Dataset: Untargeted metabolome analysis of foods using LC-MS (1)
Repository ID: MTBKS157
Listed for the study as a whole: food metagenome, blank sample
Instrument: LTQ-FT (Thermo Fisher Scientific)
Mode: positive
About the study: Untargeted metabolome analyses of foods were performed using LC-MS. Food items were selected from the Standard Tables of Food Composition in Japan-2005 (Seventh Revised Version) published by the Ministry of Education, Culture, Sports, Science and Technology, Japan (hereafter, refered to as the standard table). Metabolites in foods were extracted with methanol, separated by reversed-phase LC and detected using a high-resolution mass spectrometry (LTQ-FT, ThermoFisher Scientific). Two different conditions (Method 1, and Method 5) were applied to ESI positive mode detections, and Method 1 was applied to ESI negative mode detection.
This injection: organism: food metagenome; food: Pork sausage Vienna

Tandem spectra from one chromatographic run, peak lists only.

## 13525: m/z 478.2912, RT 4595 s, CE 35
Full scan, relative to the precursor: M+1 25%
337.2520, 100.0 | 450.3213, 3.3 | 460.1455, 14.3

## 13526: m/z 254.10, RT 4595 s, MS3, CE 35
225.2099, 2.9 | 226.0760, 33.5 | 239.1475, 100.0

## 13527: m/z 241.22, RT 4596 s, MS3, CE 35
171.9892, 3.2 | 172.9989, 24.9 | 185.1742, 7.2 | 186.1104, 4.6 | 194.2199, 5.4 | 196.0645, 6.4 | 198.1586, 12.1 | 205.8837, 3.0 | 211.9634, 13.3 | 213.1406, 62.6 | 223.1814, 15.2 | 224.1721, 35.9 | 225.2518, 14.5 | 226.2260, 100.0

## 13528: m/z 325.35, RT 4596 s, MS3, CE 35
108.9585, 6.6 | 128.9482, 13.3 | 151.1269, 10.7 | 154.8879, 8.6 | 165.2103, 8.7 | 169.0327, 8.7 | 184.9798, 7.5 | 195.1327, 9.9 | 211.1216, 10.4 | 225.0309, 10.0 | 247.2528, 42.1 | 283.3364, 8.5 | 289.0634, 9.6 | 307.2744, 100.0

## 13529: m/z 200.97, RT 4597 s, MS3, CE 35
115.0275, 6.1 | 143.0167, 55.4 | 159.0162, 13.7 | 171.0260, 100.0 | 173.0959, 69.8

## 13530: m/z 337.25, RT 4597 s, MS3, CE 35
100.3925, 47.7 | 105.0856, 32.7 | 109.0404, 78.2 | 120.9346, 46.0 | 123.0101, 32.3 | 133.1177, 30.5 | 147.2340, 23.9 | 151.1304, 25.3 | 153.0201, 40.8 | 161.3539, 36.5 | 165.1469, 37.8 | 175.1929, 46.5 | 245.2756, 69.2 | 263.1599, 100.0

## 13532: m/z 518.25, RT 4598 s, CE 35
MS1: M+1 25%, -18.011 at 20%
307.2196, 4.0 | 442.3721, 6.3 | 477.4943, 4.4 | 480.0248, 8.5 | 498.5161, 10.5 | 500.0723, 100.0

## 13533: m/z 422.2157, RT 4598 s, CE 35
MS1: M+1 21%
145.0616, 31.7 | 193.0682, 31.3 | 216.9091, 40.1 | 253.1827, 49.0 | 269.1038, 45.3 | 285.2388, 46.9 | 320.7200, 46.9 | 337.2647, 67.4 | 377.1261, 46.6 | 385.9785, 32.7 | 390.7498, 78.5 | 391.4439, 74.5 | 405.1475, 100.0 | 407.3564, 34.5

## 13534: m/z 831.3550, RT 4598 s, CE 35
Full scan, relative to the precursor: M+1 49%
427.3000, 100.0 | 649.2277, 26.1 | 650.1548, 4.9 | 666.7789, 6.1 | 681.3703, 5.2 | 728.5720, 7.5 | 737.4965, 7.9 | 750.0085, 6.1 | 771.4269, 8.3 | 772.9642, 5.9 | 785.3709, 7.6 | 807.3353, 9.6 | 811.8562, 8.8 | 813.5276, 18.3

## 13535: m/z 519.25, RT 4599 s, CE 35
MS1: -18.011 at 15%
167.1049, 9.9 | 184.0534, 25.6 | 281.2385, 8.7 | 308.0048, 38.0 | 373.3036, 15.1 | 387.4077, 11.6 | 448.5209, 9.6 | 462.1980, 9.1 | 472.8701, 19.1 | 500.3665, 89.6 | 501.2287, 100.0 | 502.8641, 16.8 | 509.5098, 25.9 | 512.2963, 8.4

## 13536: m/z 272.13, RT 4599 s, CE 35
135.0014, 4.8 | 201.0194, 100.0 | 202.9434, 3.3 | 254.1849, 4.1

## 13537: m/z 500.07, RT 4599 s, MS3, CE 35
193.0097, 14.4 | 203.2489, 35.5 | 247.9437, 25.7 | 347.3570, 23.4 | 458.5099, 100.0
